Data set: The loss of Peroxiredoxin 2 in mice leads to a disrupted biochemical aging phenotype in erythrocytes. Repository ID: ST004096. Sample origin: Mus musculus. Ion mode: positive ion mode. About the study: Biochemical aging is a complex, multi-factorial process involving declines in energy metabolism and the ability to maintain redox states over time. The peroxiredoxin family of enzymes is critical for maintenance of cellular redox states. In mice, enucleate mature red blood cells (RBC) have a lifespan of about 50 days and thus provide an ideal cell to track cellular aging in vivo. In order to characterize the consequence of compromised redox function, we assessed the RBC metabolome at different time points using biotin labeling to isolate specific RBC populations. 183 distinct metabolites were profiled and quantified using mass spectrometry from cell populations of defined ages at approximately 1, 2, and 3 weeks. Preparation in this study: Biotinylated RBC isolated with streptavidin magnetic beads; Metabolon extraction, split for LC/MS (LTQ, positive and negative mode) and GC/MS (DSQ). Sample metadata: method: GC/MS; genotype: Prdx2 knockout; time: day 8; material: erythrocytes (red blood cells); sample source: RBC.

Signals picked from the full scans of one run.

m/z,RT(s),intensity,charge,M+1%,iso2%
223.1,326,2.9e5,-,-,-
126.2,327,6.2e5,1,12,7
71.1,327,3.0e5,-,-,-
58.1,328,3.9e5,-,-,-
207.1,334,8.4e5,1,22,27
248.2,334,7.2e5,-,-,-
73.0,334,6.4e6,1,8,-
221.1,334,4.6e6,1,23,11
225.1,334,2.3e6,1,17,16
248.3,334,6.5e5,-,-,-
77.1,334,5.8e5,-,-,-
205.0,334,4.2e5,-,-,-
224.2,334,4.2e5,-,-,-
100.0,334,3.4e5,1,11,-
168.1,334,3.3e5,1,14,12
249.2,334,3.0e5,1,28,-
72.1,334,5.3e5,-,-,-
198.2,338,5.5e5,1,17,10
146.2,338,3.6e5,-,-,-
73.0,339,6.2e6,1,9,8
147.1,339,3.5e6,1,13,8
72.0,339,8.8e5,-,-,-
174.1,339,8.2e5,1,10,8
103.1,339,7.5e5,1,12,11
192.2,339,7.5e5,-,-,-
151.1,339,7.3e5,-,-,-
77.1,339,6.7e5,-,-,-
145.9,339,4.2e5,-,-,-
133.1,339,3.3e5,1,18,17
131.0,339,3.1e5,-,-,-
177.1,339,2.9e5,-,-,-
281.1,339,4.6e5,1,31,21
100.1,342,3.0e5,-,-,-
211.1,348,8.0e5,1,12,9
73.1,349,1.7e6,1,10,-
174.1,349,1.6e6,1,14,5
147.1,359,2.1e6,1,16,9
189.2,359,1.1e6,1,22,17
171.1,359,4.8e5,-,-,-
146.2,359,4.0e5,-,-,-
192.2,362,3.3e5,1,23,8
77.0,363,2.9e5,-,-,-
100.1,368,1.0e6,1,11,2
170.1,369,4.7e5,1,20,-
296.4,372,2.7e6,-,-,-
295.6,372,1.4e6,-,-,-
294.8,372,1.0e6,-,-,-
282.3,372,9.8e5,-,-,-
210.1,372,8.4e5,-,-,-
71.1,372,7.4e5,-,-,-
312.2,372,5.9e5,-,-,-
293.8,372,4.6e5,-,-,-
281.2,372,3.8e5,-,-,-
292.1,372,3.2e5,-,-,-
299.1,372,1.3e8,1,24,12
73.0,372,4.2e7,1,8,6
314.1,372,1.5e7,1,24,12
133.0,372,8.3e6,1,16,-
283.1,372,8.2e6,1,23,12
207.1,372,6.9e6,1,21,20
211.0,372,6.8e6,1,16,7
297.7,372,6.6e6,-,-,-
147.1,372,4.7e6,1,15,11
297.1,372,4.5e6,-,-,-
193.1,372,4.5e6,1,22,24
191.0,372,3.9e6,-,-,-
72.0,372,3.8e6,-,-,-
91.1,372,3.6e6,-,-,-
92.1,372,3.2e6,1,9,2
225.1,372,2.7e6,1,21,29
135.0,372,2.6e6,1,11,-
131.1,372,2.0e6,-,-,-
313.1,372,2.0e6,-,-,-
59.1,372,1.7e6,-,-,-
205.2,372,1.6e6,-,-,-
115.0,372,1.4e6,-,-,-
77.1,372,1.3e6,-,-,-
192.1,372,1.3e6,-,-,-
189.1,372,1.3e6,-,-,-
181.0,372,1.3e6,1,17,27
119.0,372,1.2e6,-,-,-
103.0,372,1.0e6,-,-,-
221.1,372,9.7e5,1,21,28
162.1,372,9.0e5,-,-,-
105.0,372,8.5e5,-,-,-
137.0,372,8.3e5,1,13,12
206.1,372,7.7e5,-,-,-
117.0,372,7.6e5,-,-,-
132.0,372,7.6e5,-,-,-
151.1,372,7.4e5,1,12,23
190.1,372,6.9e5,-,-,-
269.1,372,6.7e5,-,-,-
121.0,372,6.3e5,-,-,-
146.2,372,5.6e5,-,-,-
165.0,372,5.5e5,-,-,-
292.9,372,5.4e5,-,-,-
177.0,372,5.2e5,-,-,-
179.0,372,5.0e5,-,-,-
280.9,372,5.0e5,-,-,-
61.1,372,4.8e5,-,-,-
58.1,372,4.5e5,-,-,-
167.0,372,4.2e5,1,15,17
57.1,372,4.1e5,-,-,-
120.1,372,4.1e5,-,-,-
116.1,372,4.0e5,-,-,-
267.1,372,4.0e5,-,-,-
65.1,372,3.8e5,-,-,-
253.1,372,3.8e5,1,21,-
163.1,372,3.6e5,-,-,-
311.3,372,3.6e5,-,-,-
89.1,372,3.2e5,-,-,-
224.1,372,3.1e5,-,-,-
255.2,372,3.1e5,-,-,-
118.0,372,3.1e5,-,-,-
55.1,372,2.9e5,-,-,-
295.3,372,1.1e6,-,-,-
90.1,372,5.4e5,-,-,-
294.4,372,3.3e5,-,-,-
78.1,372,3.2e5,-,-,-
118.2,372,2.9e5,-,-,-
70.1,374,4.4e5,-,-,-
127.1,374,4.2e5,-,-,-
170.2,374,4.8e5,1,16,10
73.1,385,1.7e6,1,9,-
72.3,385,4.2e5,-,-,-
142.2,386,7.9e5,1,10,6
56.1,387,4.3e5,-,-,-
112.2,388,1.1e6,1,8,2
224.1,388,5.8e5,1,19,-
98.1,388,4.5e5,1,9,-
341.1,388,3.1e5,1,28,27
147.2,399,4.2e5,-,-,-
208.1,405,5.0e5,-,-,-
209.1,405,3.0e5,1,25,-
73.0,406,3.4e6,1,9,8
206.5,406,5.7e5,-,-,-
72.2,406,3.8e5,-,-,-
207.1,407,2.2e6,-,-,-
295.2,407,3.4e5,-,-,-
204.2,415,2.4e6,1,20,14
218.2,415,1.7e6,1,20,7
147.1,415,7.4e5,1,18,12
72.4,415,4.3e5,-,-,-
146.4,415,2.9e5,-,-,-
73.1,415,2.4e6,1,13,18
241.1,415,1.9e6,1,22,10
256.2,415,5.2e5,-,-,-
216.2,422,4.0e5,1,20,8
75.1,422,3.2e5,-,-,-
72.1,422,3.2e5,-,-,-
146.7,424,3.0e5,-,-,-
112.1,426,9.2e5,1,7,5
96.1,426,4.0e5,1,12,-
73.0,427,9.8e5,1,11,-
219.2,427,3.5e5,-,-,-
218.2,427,3.4e5,-,-,-
86.2,427,4.1e5,1,13,-
147.3,443,3.4e5,-,-,-
126.1,445,1.5e6,1,10,-
91.1,470,3.9e6,-,-,-
92.1,470,3.5e6,1,7,1
190.2,470,1.1e6,1,18,5
57.1,470,4.9e5,1,11,19
90.1,470,3.4e5,-,-,-
105.1,470,3.3e5,-,-,-
77.1,470,3.2e5,-,-,-
73.0,470,2.4e6,1,9,9
147.1,470,1.0e6,1,15,-
281.1,470,1.0e6,1,23,21
73.0,473,1.6e6,1,9,-
196.1,485,8.6e6,1,16,5
73.1,485,3.8e6,1,9,10
147.1,485,8.6e5,1,14,-
195.1,485,7.6e5,-,-,-
77.0,485,4.4e5,1,12,5
72.2,485,3.9e5,-,-,-
270.2,485,3.6e5,1,31,10
232.1,488,3.2e5,1,18,10
156.1,489,3.6e6,1,17,5
73.0,489,2.5e6,1,11,-
147.1,490,9.4e5,1,18,12
154.9,490,3.8e5,-,-,-
230.1,490,3.6e5,1,27,-
72.1,490,3.0e5,-,-,-
258.2,490,3.0e5,-,-,-
73.1,504,5.2e5,-,-,-
70.1,528,3.4e5,-,-,-
142.1,528,6.3e5,1,17,11
128.1,530,4.0e5,-,-,-
73.1,530,1.5e6,1,10,23
246.2,530,1.0e6,1,20,9
147.1,530,5.0e5,-,-,-
451.1,545,6.1e5,1,42,23
73.1,546,6.0e5,-,-,-
146.9,547,3.2e5,-,-,-
341.2,553,2.9e5,-,-,-
218.3,558,8.3e5,1,10,-
92.1,558,3.2e6,1,7,1
91.1,558,2.7e6,-,-,-
72.4,561,6.5e5,-,-,-
